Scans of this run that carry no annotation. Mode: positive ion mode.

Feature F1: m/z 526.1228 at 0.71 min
221.0332 (100), 398.0755 (83), 203.0230 (72), 380.0654 (66), 270.0289 (65), 331.0699 (40), 288.0384 (25), 185.0118 (24), 252.0177 (18), 399.0790 (14), 381.0692 (13), 305.0339 (11), 244.0505 (10), 222.0364 (8), 226.0392 (7), 323.0442 (7), 332.0740 (6), 239.0431 (6), 349.0794 (6), 271.0303 (6), 181.0730 (5), 260.0440 (5), 204.0261 (5), 234.0067 (4), 382.0729 (4), 208.0264 (4), 336.0752 (3), 167.0005 (3), 278.0531 (3), 289.0416 (3), 400.0823 (3), 121.0288 (3), 202.0698 (3), 354.0854 (3), 334.1095 (3), 253.0209 (3)

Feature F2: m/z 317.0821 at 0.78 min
169.0468 (100), 255.0808 (62), 229.1008 (44), 141.0545 (17), 211.0904 (15), 205.0554 (14), 149.0596 (13), 237.0696 (13), 170.0505 (9), 189.0340 (9), 187.0449 (9), 207.0487 (8), 273.0894 (8), 256.0840 (7), 105.0335 (6), 203.0226 (6), 227.1133 (6), 193.0816 (6), 230.1064 (5), 206.0580 (5), 253.0919 (5), 227.0845 (4), 163.0542 (4), 221.0324 (4), 173.0395 (4), 145.0439 (4), 299.0721 (4), 188.0473 (3), 228.1139 (3), 185.0142 (3), 271.0985 (3), 209.0768 (3), 161.0661 (2), 161.0423 (2), 209.0998 (2), 315.0949 (2)

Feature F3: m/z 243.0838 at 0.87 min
159.0341 (100), 203.0221 (100), 221.0330 (76), 141.0224 (66), 177.0429 (63), 185.0108 (47), 157.0162 (26), 156.9946 (26), 138.9825 (24), 167.0025 (22), 139.0040 (21), 175.0039 (18), 175.0308 (15), 123.0111 (14), 172.9895 (13), 189.0425 (11), 128.9867 (10), 204.0294 (9), 154.9787 (8), 243.0830 (8), 224.0891 (7), 151.0345 (6), 153.1071 (6), 91.0553 (6), 120.9922 (6), 144.9946 (6), 200.9815 (6), 110.0308 (5), 153.0230 (5), 139.9846 (5), 207.0154 (5), 121.0263 (5), 158.9899 (5), 133.1017 (5), 222.0309 (5)

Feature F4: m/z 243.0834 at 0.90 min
203.0232 (100), 159.0327 (64), 141.0230 (55), 177.0447 (52), 221.0339 (47), 185.0125 (46), 156.9944 (36), 138.9838 (34), 157.0174 (27), 139.0071 (22), 175.0247 (21), 167.0009 (19), 189.0394 (10), 181.0704 (9), 188.0613 (7), 111.0449 (7), 153.1052 (7), 84.0820 (7), 154.9773 (6), 204.0241 (6), 124.0498 (6), 151.0407 (6), 171.0189 (6), 91.0542 (5), 195.0296 (5), 241.1037 (5)

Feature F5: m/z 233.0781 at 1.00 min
151.0401 (100), 116.9862 (40), 216.9393 (28), 84.9603 (27), 198.9315 (24), 159.0346 (21), 98.9772 (21), 185.1650 (20), 130.0680 (20), 215.0219 (20), 123.0445 (16), 120.0797 (16), 152.0436 (15), 141.0122 (14), 109.0658 (14), 108.0172 (13), 146.0583 (13)

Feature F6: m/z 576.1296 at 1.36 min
254.0337 (100), 415.0817 (91), 236.0230 (41), 397.0718 (36), 272.0445 (32), 210.0436 (28), 228.0544 (26), 345.1122 (25), 327.1016 (20), 416.0850 (19), 192.0329 (15), 105.0339 (14), 218.0124 (12), 371.0903 (10), 255.0370 (10), 180.0659 (8), 398.0749 (8), 346.1166 (5), 353.0825 (5), 174.0232 (5), 358.0598 (4), 237.0274 (4), 328.1052 (4), 273.0477 (4), 510.0499 (4), 453.0284 (3), 471.0420 (3), 372.0949 (3), 383.0827 (3), 309.0916 (3), 417.0861 (2)

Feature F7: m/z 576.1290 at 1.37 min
254.0336 (100), 415.0812 (81), 236.0228 (37), 272.0435 (32), 397.0708 (32), 210.0440 (26), 228.0545 (24), 345.1128 (21), 327.1018 (21), 416.0846 (17), 192.0329 (15), 105.0339 (15), 218.0126 (12), 371.0922 (11), 255.0378 (9), 180.0657 (9), 398.0725 (7), 353.0805 (5), 174.0225 (4), 358.0587 (4), 471.0386 (4), 346.1161 (4), 328.1042 (4), 510.0514 (4), 237.0267 (3), 273.0493 (3), 417.0867 (3), 383.0825 (3), 211.0473 (3), 229.0557 (3), 453.0302 (3), 309.0949 (2)

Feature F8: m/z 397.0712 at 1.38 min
210.0437 (100), 228.0543 (86), 254.0331 (66), 192.0334 (57), 236.0228 (31), 174.0227 (22), 272.0453 (16), 105.0338 (14), 218.0131 (12), 229.0559 (8), 211.0467 (7), 193.0366 (6), 255.0360 (5), 327.1033 (5), 144.0793 (4), 345.1112 (4), 180.0344 (3), 198.0444 (3), 237.0260 (3), 162.0227 (3), 367.0108 (2), 217.0975 (2), 175.0264 (2), 273.0454 (2)

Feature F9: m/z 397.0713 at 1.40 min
210.0434 (100), 228.0543 (85), 192.0332 (64), 254.0338 (61), 236.0228 (26), 272.0434 (19), 174.0221 (17), 105.0343 (17), 211.0454 (10), 218.0133 (8), 229.0586 (7), 144.0815 (7), 193.0351 (6), 255.0374 (5), 345.1125 (5), 327.1009 (4), 180.0340 (4), 162.0226 (3), 246.0639 (3), 237.0290 (3), 217.0966 (3), 273.0470 (3), 198.0443 (3), 181.0180 (3), 175.0259 (2), 163.0069 (2), 106.0364 (2), 256.0357 (2)

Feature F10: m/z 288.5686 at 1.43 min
105.0343 (100), 210.0439 (74), 228.0543 (55), 192.0327 (48), 254.0333 (19), 174.0224 (14), 224.0487 (11), 236.0228 (10), 180.0627 (10), 180.0321 (9), 229.0577 (7), 106.0382 (6), 162.0234 (5), 211.0481 (5), 198.0446 (5), 95.0490 (5), 272.0439 (5), 193.0376 (4), 206.0376 (4), 196.0537 (3), 218.0134 (3), 181.0182 (3), 199.0270 (3), 183.0339 (3), 85.0661 (3), 255.0338 (3), 214.0389 (3), 163.0051 (3), 77.0397 (2), 165.0222 (2), 215.0216 (2), 175.0263 (2)

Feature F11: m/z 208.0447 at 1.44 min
105.0346 (100), 162.0557 (50), 174.9846 (41), 192.0327 (37), 95.0505 (22), 184.9684 (20), 77.0398 (18), 174.0232 (17), 144.0439 (16), 180.0317 (15), 169.0182 (14), 132.0443 (14), 198.0412 (12), 134.0607 (12), 162.0257 (11), 165.0224 (11), 183.0335 (11), 146.0617 (10), 156.9740 (10), 106.0385 (9), 178.0485 (9), 163.0067 (8), 187.0281 (8), 116.0484 (8), 199.0263 (8), 180.0624 (7), 84.9621 (7), 153.0239 (7), 181.0184 (7), 201.0451 (6), 171.0348 (6), 163.0591 (5), 189.0422 (5), 113.9861 (5), 144.9932 (5), 149.0557 (5)

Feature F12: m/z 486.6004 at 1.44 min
105.0333 (100), 453.0283 (43), 471.0391 (40), 254.0335 (28), 180.0657 (22), 180.0865 (14), 472.0409 (11), 106.0398 (11), 454.0337 (10), 272.0408 (10), 245.0337 (9), 427.0482 (8), 310.0542 (8), 367.0080 (8), 236.0182 (7), 310.1684 (7), 385.0232 (6), 210.0437 (6), 228.0518 (6), 383.0898 (5), 192.0338 (5), 309.9888 (5), 349.0129 (4), 162.0545 (4), 296.0629 (4), 181.0668 (4), 309.1288 (4), 305.0065 (4), 415.0817 (4), 149.0598 (4), 371.0898 (3), 328.0009 (3), 165.0520 (3), 311.2455 (3), 368.0115 (3), 311.1898 (3)

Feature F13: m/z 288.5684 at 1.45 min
105.0340 (100), 210.0438 (69), 228.0545 (53), 192.0329 (42), 254.0336 (21), 174.0225 (15), 180.0632 (13), 106.0367 (10), 224.0506 (9), 236.0228 (8), 180.0327 (7), 162.0225 (7), 229.0574 (6), 272.0433 (6), 211.0468 (6), 95.0494 (6), 196.0548 (4), 198.0441 (4), 199.0277 (4), 77.0395 (4), 193.0370 (3), 218.0115 (3), 183.0329 (3), 163.0059 (3), 181.0186 (3), 165.0208 (2), 206.0377 (2), 85.0661 (2)

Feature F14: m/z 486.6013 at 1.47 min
105.0338 (100), 471.0377 (39), 453.0281 (37), 180.0666 (22), 254.0322 (11), 472.0439 (10), 454.0363 (9), 106.0371 (8), 367.0090 (8), 210.0418 (8), 236.0227 (6), 310.1640 (6), 383.0828 (5), 435.0154 (5), 272.0428 (5), 415.0830 (5), 310.0599 (4), 192.0311 (4), 427.0493 (4), 309.1728 (4), 308.1152 (4), 228.0537 (3), 325.0611 (3), 218.0117 (3), 245.0273 (3), 181.0682 (3), 445.0727 (3), 311.1552 (3), 310.0952 (3), 309.1337 (3), 339.0846 (3), 255.0357 (3), 95.0472 (3), 227.0273 (3), 276.0177 (3), 309.9915 (2)

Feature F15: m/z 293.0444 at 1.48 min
210.0438 (100), 228.0544 (71), 192.0336 (62), 120.0809 (60), 224.0500 (35), 180.0607 (30), 254.0340 (30), 174.0217 (23), 105.0341 (20), 236.0235 (16), 196.0561 (16), 146.0596 (14), 180.0347 (12), 272.0433 (12), 84.0455 (10), 206.0399 (9), 198.0426 (8), 186.0910 (8), 211.0462 (7), 199.0273 (7), 162.0222 (7), 218.0124 (6), 196.0278 (6), 229.0572 (6), 193.0370 (6), 131.0504 (6), 178.0176 (6), 166.0864 (5), 214.0348 (5), 258.9642 (5), 114.0903 (5), 114.0652 (5), 121.0861 (5), 103.0546 (4), 130.0508 (4), 232.0949 (4)

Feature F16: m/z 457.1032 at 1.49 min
254.0329 (100), 210.0434 (54), 228.0538 (50), 236.0226 (37), 272.0445 (37), 192.0338 (33), 415.0806 (24), 345.1117 (20), 105.0338 (16), 255.0384 (13), 218.0129 (13), 327.0996 (12), 397.0672 (11), 174.0222 (7), 371.0897 (7), 296.0572 (6), 276.0899 (5), 281.0996 (5), 237.0256 (5), 273.0500 (5), 280.0267 (4), 416.0833 (4), 180.0656 (4), 325.0586 (4), 358.0604 (4), 229.0573 (4), 120.0819 (4), 353.0839 (3), 256.0405 (3), 238.0746 (2), 193.0360 (2), 246.0650 (2), 258.0235 (2), 211.0416 (2), 279.0861 (2)

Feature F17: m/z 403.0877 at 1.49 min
224.0296 (100), 105.0347 (38), 223.0949 (17), 225.1096 (16), 202.0482 (11), 214.0352 (11), 295.1025 (10), 225.0345 (8), 300.0787 (7), 330.0930 (7), 254.0332 (7), 192.0337 (6), 232.0469 (6), 210.0422 (5), 228.0524 (5), 258.0258 (5), 225.0715 (5), 227.0880 (5), 196.0578 (5), 221.0772 (4), 383.0781 (4), 236.0255 (4), 171.0337 (4), 215.0263 (3), 227.1351 (3), 106.0355 (3), 196.0258 (3), 241.0007 (3), 180.0640 (3), 198.0482 (3), 339.0940 (3), 226.1102 (3), 272.0501 (3), 223.0542 (3), 240.0168 (3), 259.0146 (3)

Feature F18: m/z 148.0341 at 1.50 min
105.0346 (100), 95.0498 (22), 77.0403 (17), 113.9877 (10), 131.9964 (6), 72.9618 (6), 106.0395 (4), 56.9680 (3), 79.0539 (3), 78.0451 (3), 107.0486 (3)

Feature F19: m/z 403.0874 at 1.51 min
224.0291 (100), 105.0333 (36), 202.0472 (14), 225.1098 (13), 223.0953 (13), 225.0314 (10), 254.0350 (9), 330.0929 (8), 214.0397 (6), 227.0899 (6), 295.1006 (6), 221.0787 (5), 339.0926 (5), 210.0446 (5), 228.0537 (4), 236.0231 (4), 383.0798 (4), 196.0558 (4), 215.0294 (4), 196.0267 (3), 259.0112 (3), 225.0695 (3), 232.0462 (3), 258.0252 (3), 192.0316 (3), 300.0776 (3), 226.1110 (3), 331.0964 (3), 227.1271 (3), 223.0600 (2), 242.0398 (2), 233.0323 (2), 178.0113 (2), 180.0658 (2), 134.0966 (2), 198.0506 (2)

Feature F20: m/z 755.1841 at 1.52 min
415.0816 (100), 397.0711 (37), 416.0848 (22), 254.0331 (16), 398.0743 (8), 345.1126 (5), 236.0232 (5), 272.0446 (5), 371.0919 (5), 327.1033 (4), 417.0851 (4)

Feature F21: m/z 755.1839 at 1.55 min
415.0821 (100), 397.0719 (39), 416.0853 (22), 254.0338 (16), 398.0749 (8), 236.0239 (6), 345.1124 (6), 272.0440 (6), 371.0919 (5), 327.1029 (4), 417.0869 (4)

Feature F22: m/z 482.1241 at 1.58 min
277.0856 (100), 259.0758 (43), 295.1020 (17), 278.0873 (14), 339.0915 (14), 383.0818 (12), 260.0583 (12), 236.0601 (11), 105.0346 (10), 210.0440 (10), 206.0490 (10), 254.0336 (9), 303.0657 (9), 312.0706 (7), 224.0575 (5), 142.0182 (5), 471.0408 (5), 192.0330 (5), 287.1001 (5), 116.0022 (4), 242.0691 (4), 218.0526 (4), 97.9912 (4), 340.0977 (4), 134.0111 (4), 180.0635 (4), 248.0591 (4), 228.0555 (3), 281.0714 (3), 276.0150 (3), 310.0511 (3), 279.0811 (3), 217.0987 (3), 321.0776 (3), 296.1034 (3), 152.0247 (3)

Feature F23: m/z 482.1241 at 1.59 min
277.0852 (100), 259.0753 (45), 278.0871 (17), 236.0588 (11), 206.0489 (11), 295.0964 (11), 321.0785 (9), 260.0741 (9), 303.0661 (9), 105.0338 (8), 210.0441 (8), 312.0698 (7), 339.0893 (7), 383.0795 (6), 142.0178 (6), 160.0275 (6), 224.0582 (6), 218.0513 (5), 287.0986 (5), 97.9913 (5), 279.0818 (5), 254.0341 (5), 116.0019 (5), 130.0505 (4), 192.0329 (4), 188.0375 (4), 281.0697 (4), 134.0125 (3), 438.1330 (3), 296.0742 (3), 242.0665 (3), 178.0377 (3), 144.0828 (3), 124.0075 (3), 276.0162 (3), 152.0233 (3)

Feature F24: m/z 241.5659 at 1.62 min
105.0342 (100), 236.0595 (14), 116.0025 (12), 97.9919 (12), 160.0281 (8), 95.0502 (8), 218.0486 (8), 106.0363 (7), 142.0179 (7), 77.0394 (7), 210.0437 (7), 134.0123 (6), 192.0327 (5), 209.0484 (5), 206.0508 (5), 130.0509 (4), 224.0594 (3), 84.0455 (3), 151.0076 (3), 91.0546 (3), 191.0391 (3), 180.0632 (3), 228.0526 (3), 152.0252 (3), 124.0076 (2)

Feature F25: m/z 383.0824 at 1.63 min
202.0475 (100), 295.1024 (81), 296.1053 (14), 203.0506 (13), 339.0933 (11), 196.0564 (7), 105.0333 (4), 383.0836 (4), 209.1149 (3), 204.0534 (2), 340.0959 (2), 118.0644 (2), 329.1333 (2)

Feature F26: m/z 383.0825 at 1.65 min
202.0473 (100), 295.1023 (84), 296.1053 (17), 203.0509 (12), 339.0910 (10), 196.0546 (9), 383.0812 (5), 105.0332 (4), 118.0645 (3), 209.1131 (3), 207.0257 (2), 329.1354 (2), 254.0326 (2)

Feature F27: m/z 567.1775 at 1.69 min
277.0855 (100), 259.0761 (46), 303.0689 (31), 312.0720 (27), 278.0885 (14), 321.0762 (12), 254.0314 (11), 344.1263 (11), 287.0981 (9), 567.1775 (9), 281.0725 (9), 383.0859 (8), 260.0774 (8), 345.1141 (8), 105.0346 (8), 479.1967 (7), 307.0852 (6), 305.0760 (6), 339.0904 (6), 386.0975 (6), 385.0765 (6), 247.0486 (6), 272.0438 (6), 520.0741 (6), 296.0748 (6), 295.0993 (5), 218.0169 (5), 224.0577 (5), 415.0840 (5), 209.1131 (5), 192.0318 (4), 97.9929 (4), 236.0246 (4), 304.0641 (4), 378.0471 (4), 245.0348 (4)

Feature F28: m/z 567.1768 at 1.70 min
277.0859 (100), 259.0760 (48), 312.0716 (28), 278.0886 (20), 303.0675 (19), 344.1303 (14), 295.0995 (13), 254.0342 (12), 105.0341 (11), 287.1035 (11), 321.0753 (10), 479.1948 (9), 567.1738 (9), 228.0541 (8), 236.0195 (7), 281.0711 (7), 260.0764 (7), 415.0807 (6), 304.0777 (6), 345.1318 (6), 339.0844 (5), 192.0343 (5), 116.0031 (5), 468.1360 (5), 288.1082 (4), 523.1848 (4), 383.0769 (4), 224.0287 (4), 272.0434 (4), 296.0699 (4), 386.0710 (4), 165.0597 (4), 265.1186 (4), 305.0701 (4), 210.0427 (3), 142.0153 (3)

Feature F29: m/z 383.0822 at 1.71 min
295.1031 (100), 202.0470 (79), 296.1071 (18), 341.0743 (17), 339.0910 (17), 209.1138 (14), 203.0495 (12), 105.0340 (10), 196.0556 (10), 300.0472 (9), 367.0533 (8), 332.0363 (6), 236.0246 (5), 91.0550 (5), 277.0871 (5), 228.0533 (5), 274.0370 (5), 383.0811 (5), 222.0069 (4), 144.0776 (4), 118.0641 (4), 288.0480 (4), 263.0943 (4), 210.0409 (3), 239.0317 (3), 240.0158 (3), 275.0409 (3), 254.0390 (3), 340.0949 (3), 339.0560 (3), 340.0348 (3), 318.0563 (3), 279.0951 (3), 174.0197 (2), 192.0322 (2), 195.0733 (2)

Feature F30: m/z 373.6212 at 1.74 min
277.0861 (100), 91.0550 (74), 259.0759 (48), 130.0492 (46), 105.0338 (25), 203.0338 (21), 221.0442 (21), 147.0755 (20), 278.0859 (16), 149.0599 (14), 225.0721 (12), 166.0509 (10), 142.0175 (10), 284.0908 (10), 321.0750 (10), 331.0963 (10), 160.0273 (9), 224.0601 (9), 92.0578 (9), 295.0976 (8), 339.0862 (8), 236.0595 (8), 183.0659 (7), 260.0640 (7), 354.8892 (7), 206.0473 (6), 218.0482 (6), 116.0028 (6), 217.0353 (6), 210.0444 (5), 228.0568 (5), 84.0457 (5), 313.0828 (5), 178.0415 (5), 152.0227 (5), 332.0787 (5)

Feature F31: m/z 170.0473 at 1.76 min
91.0547 (100), 105.0334 (36), 160.0282 (35), 142.0177 (30), 124.0076 (12), 150.0083 (11), 168.0184 (10), 77.0399 (8), 158.0115 (8), 95.0508 (7), 97.9912 (7), 140.0004 (7), 92.0574 (7), 113.9863 (5), 84.9598 (5), 116.0023 (5), 131.9949 (5), 106.0381 (4), 134.0120 (4), 142.9832 (4), 157.0264 (4), 146.0614 (3), 91.0302 (3), 96.0149 (3), 106.9928 (3), 65.0385 (3), 133.0488 (3), 145.0158 (3), 151.0387 (3)

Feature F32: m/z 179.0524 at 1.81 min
91.0549 (100), 160.0287 (39), 142.0175 (38), 105.0350 (21), 124.0069 (18), 174.9852 (14), 140.0020 (12), 158.0139 (7), 176.0247 (7), 176.9820 (7), 92.0584 (6), 116.0016 (4), 158.9710 (4), 150.0425 (4), 95.0486 (4), 132.0353 (3), 145.9934 (3), 156.9710 (3), 134.0114 (3), 77.0394 (3), 147.0439 (3), 139.0331 (3), 138.9617 (2), 106.0411 (2), 101.9654 (2), 107.0484 (2)

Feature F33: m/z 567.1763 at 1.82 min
277.0861 (100), 259.0755 (41), 312.0720 (20), 303.0663 (18), 567.1774 (15), 344.1281 (14), 278.0884 (13), 321.0757 (8), 479.2027 (7), 295.0973 (6), 523.1854 (5), 281.0738 (5), 260.0741 (4), 395.1289 (4), 345.1168 (4), 435.1191 (4), 206.0494 (4), 309.0871 (3), 142.0179 (3), 314.0663 (3), 287.1015 (3), 279.0858 (2), 480.1986 (2), 236.0612 (2), 461.1889 (2), 524.1884 (2)

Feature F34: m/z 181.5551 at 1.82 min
91.0547 (100), 160.0279 (41), 142.0176 (38), 124.0070 (20), 105.0355 (13), 158.0135 (12), 92.0587 (11), 178.0380 (9), 174.9857 (9), 140.0020 (8), 176.0221 (8), 116.0035 (5), 97.9924 (5), 97.9676 (4), 95.0493 (4), 150.0449 (4), 176.9812 (3), 167.0136 (3), 145.9887 (3), 77.0385 (3), 132.0349 (3), 127.9805 (2), 96.0159 (2), 142.9858 (2), 137.0242 (2), 65.0403 (2), 113.9650 (2)

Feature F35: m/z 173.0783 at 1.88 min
91.0552 (100), 142.0181 (29), 160.0288 (24), 92.0582 (16), 124.0065 (12), 140.0017 (11), 158.0115 (8), 97.9917 (5), 157.0302 (4), 101.9864 (4), 83.0616 (3), 143.0229 (3), 156.9613 (3), 114.0234 (3), 116.0053 (3), 170.9654 (3), 151.0359 (3), 130.0157 (3), 78.9986 (2), 56.9670 (2), 122.0162 (2), 134.0133 (2), 150.0615 (2), 161.0361 (2), 96.0122 (2), 152.9536 (2), 159.0549 (2)

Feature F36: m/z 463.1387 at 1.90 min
277.0858 (100), 259.0743 (52), 257.0713 (19), 278.0879 (18), 275.0798 (15), 260.0632 (14), 327.0741 (13), 299.0786 (13), 312.0711 (12), 303.0669 (12), 236.0587 (11), 287.1000 (10), 293.0858 (10), 295.0978 (9), 130.0501 (9), 239.0620 (8), 433.1042 (8), 206.0495 (7), 463.1402 (6), 339.0882 (6), 116.0007 (6), 224.0609 (6), 91.0565 (6), 188.0378 (6), 285.0644 (5), 218.0497 (5), 328.0793 (5), 294.0579 (5), 415.0938 (5), 419.1493 (5), 97.9914 (5), 235.0452 (5), 221.0501 (5), 281.0782 (5), 355.0680 (4), 321.0769 (4)

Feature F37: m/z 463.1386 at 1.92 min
277.0865 (100), 259.0764 (56), 257.0682 (24), 236.0587 (22), 275.0797 (19), 260.0634 (18), 327.0739 (18), 312.0716 (16), 278.0712 (14), 130.0505 (12), 303.0662 (12), 299.0791 (11), 239.0546 (11), 206.0472 (10), 287.1003 (10), 321.0788 (9), 293.0871 (9), 218.0458 (8), 224.0594 (8), 355.0720 (8), 281.0720 (7), 433.1036 (7), 295.0956 (7), 97.9904 (7), 285.0610 (6), 242.0689 (6), 415.0912 (6), 339.0869 (6), 235.0494 (6), 261.1025 (5), 115.9992 (5), 91.0540 (5), 463.1385 (5), 217.0398 (4), 188.0382 (4), 284.0910 (4)

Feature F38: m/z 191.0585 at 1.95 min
91.0548 (100), 160.0276 (44), 142.0176 (40), 124.0065 (26), 158.0121 (14), 185.0225 (11), 92.0583 (9), 140.0013 (8), 176.0232 (8), 178.0403 (8), 159.0460 (5), 97.9919 (4), 162.0549 (4), 135.0456 (4), 65.0418 (4), 121.9916 (3), 134.0108 (3), 107.0473 (3), 157.0306 (3), 167.0115 (3), 138.0382 (3), 156.0484 (3), 56.9682 (3), 147.0462 (3), 141.0325 (3), 114.0238 (3), 69.0722 (2), 83.0604 (2), 168.0147 (2), 186.0105 (2), 152.0235 (2), 96.0128 (2), 134.0328 (2), 84.9600 (2)

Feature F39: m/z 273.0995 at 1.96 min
234.9507 (100), 252.9636 (37), 91.0547 (20), 216.9426 (16), 198.9313 (15), 160.0272 (11), 221.0436 (10), 142.0169 (9), 203.0332 (6), 206.0536 (6), 116.0020 (6), 259.0757 (5), 201.0433 (4), 237.0936 (4), 205.0623 (4), 130.0517 (4), 207.0298 (4), 134.0142 (3), 261.1096 (3), 97.9941 (3), 236.0564 (3), 147.0185 (3), 159.0299 (3), 214.0723 (3), 145.0287 (3)

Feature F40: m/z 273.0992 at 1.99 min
234.9514 (100), 252.9615 (28), 216.9404 (15), 142.0180 (9), 91.0525 (8), 160.0257 (8), 236.0581 (7), 198.9320 (7), 255.1037 (6), 221.0416 (4), 124.0072 (4), 259.0743 (4), 116.0017 (4), 84.9600 (4), 185.0237 (4), 97.9927 (3), 203.0322 (3), 261.0270 (3), 205.0356 (3), 134.0142 (3), 158.9282 (3), 237.0919 (3), 167.0248 (2), 191.0360 (2)

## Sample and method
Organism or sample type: Homo sapiens
Acquired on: impact
Study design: Untargeted LC-MS/MS metabolomics of human urine and stool samples from people with type 1 diabetes and non-diabetic controls, with normal or overweight status. The design supports comparing disease groups and body-weight groups.
Material: Urine
Clinical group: non-type 1 diabetes
Method: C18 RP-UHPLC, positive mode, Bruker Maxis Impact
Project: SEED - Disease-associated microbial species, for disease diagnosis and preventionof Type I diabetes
